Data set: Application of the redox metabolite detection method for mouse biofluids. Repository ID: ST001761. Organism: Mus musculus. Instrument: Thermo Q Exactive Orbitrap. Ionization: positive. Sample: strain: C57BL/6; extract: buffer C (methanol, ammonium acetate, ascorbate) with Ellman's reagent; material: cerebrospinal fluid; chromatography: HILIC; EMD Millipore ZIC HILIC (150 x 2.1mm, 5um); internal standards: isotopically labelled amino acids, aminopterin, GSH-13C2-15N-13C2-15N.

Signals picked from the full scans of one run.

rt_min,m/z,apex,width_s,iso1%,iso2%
8.09,336.053,4.1e4,14,-,-
8.09,285.047,3.5e4,14,-,-
8.09,612.181,3.4e4,8,-,-
8.09,197.090,3.2e4,15,-,-
8.09,144.102,2.7e4,41,-,-
8.09,247.128,2.3e4,6,-,-
8.09,156.102,2.3e4,20,-,-
8.09,99.055,2.2e4,12,-,-
8.09,359.072,2.1e4,14,-,-
8.09,129.066,1.9e4,14,-,-
8.11,247.092,1.2e5,29,-,-
8.11,715.063,8.7e4,17,-,-
8.11,325.008,5.7e4,15,-,-
8.11,366.976,5.2e4,17,-,-
8.11,442.037,5.1e4,15,-,-
8.11,717.060,4.9e4,14,-,-
8.11,142.050,4.7e4,29,-,-
8.11,446.053,3.7e4,17,-,-
8.11,179.040,3.3e4,14,-,-
8.11,719.056,3.0e4,8,-,-
8.11,177.043,2.9e4,17,-,-
8.11,100.039,2.7e4,29,-,-
8.11,388.393,2.5e4,15,-,-
8.14,567.994,1.1e5,20,-,-
8.14,144.029,6.3e4,84,-,-
8.14,238.092,3.0e4,15,-,-
8.14,247.057,2.7e4,12,-,-
8.14,444.056,2.6e4,14,-,-
8.14,305.001,2.2e4,12,-,-
8.16,592.936,7.2e4,20,-,-
8.19,154.050,2.8e4,51,-,-
8.21,203.139,8.6e4,17,-,-
8.21,154.134,7.3e4,69,-,-
8.21,166.097,7.0e4,51,-,-
8.21,257.076,6.2e4,30,-,-
8.21,182.033,3.9e4,32,-,-
8.21,621.438,3.5e4,27,-,-
8.21,127.050,3.4e4,62,-,-
8.21,132.065,3.3e4,20,-,-
8.21,568.998,3.1e4,14,-,-
8.21,109.101,2.9e4,47,-,-
8.21,176.092,2.8e4,20,-,-
8.21,190.071,2.5e4,20,-,-
8.21,306.300,2.3e4,9,-,-
8.21,139.075,2.2e4,21,-,-
8.21,111.117,2.0e4,8,-,-
8.21,139.087,1.9e4,11,-,-
8.24,259.092,1.1e5,18,-,-
8.24,168.077,5.9e4,18,-,-
8.24,185.159,4.5e4,9,-,-
8.24,300.165,4.1e4,18,-,-
8.24,194.066,4.0e4,29,-,-
8.24,179.064,3.4e4,98,-,-
8.24,238.180,3.2e4,32,-,-
8.24,203.103,3.0e4,24,-,-
8.24,143.118,2.9e4,24,-,-
8.24,752.512,2.8e4,23,-,-
8.24,277.179,2.7e4,24,-,-
8.24,314.146,2.4e4,17,-,-
8.24,247.226,2.0e4,15,-,-
8.24,157.061,1.9e4,12,-,-
8.26,183.162,1.0e5,15,-,-
8.26,194.054,4.3e4,30,-,-
8.26,189.985,3.8e4,27,-,-
8.26,178.131,3.2e4,89,-,-
8.26,280.162,2.8e4,20,-,-
8.26,118.050,2.7e4,23,-,-
8.26,116.992,2.5e4,14,-,-
8.26,220.182,2.3e4,20,-,-
8.26,317.149,2.2e4,8,-,-
8.29,553.015,5.4e4,20,-,-
8.29,192.047,4.0e4,17,-,-
8.31,192.041,2.6e4,9,-,-
8.34,309.041,4.0e4,15,-,-
8.34,362.211,3.6e4,195,-,-
8.34,223.092,3.5e4,21,-,-
8.34,685.202,3.4e4,36,-,-
8.34,253.179,3.1e4,107,-,-
8.34,293.097,2.8e4,24,-,-
8.34,111.055,2.8e4,17,-,-
8.34,312.362,2.2e4,20,-,-
8.36,250.050,1.2e5,33,-,-
8.36,450.023,1.0e5,23,-,-
8.36,449.039,9.6e4,17,-,-
8.36,139.018,7.6e4,47,-,-
8.36,435.300,5.0e4,44,-,-
8.36,374.062,3.7e4,38,-,-
8.36,140.034,3.4e4,26,-,-
8.36,493.408,2.8e4,29,-,-
8.36,134.019,2.6e4,18,-,-
8.39,251.988,7.2e4,21,-,-
8.39,319.077,5.9e4,21,-,-
8.39,406.131,3.7e4,20,-,-
8.39,122.096,3.3e4,14,-,-
8.39,275.257,2.8e4,29,-,-
8.39,427.044,2.8e4,11,-,-
8.39,123.080,2.8e4,26,-,-
8.39,208.133,2.2e4,23,-,-
8.39,220.177,2.0e4,21,-,-
8.41,164.067,9.4e4,45,-,-
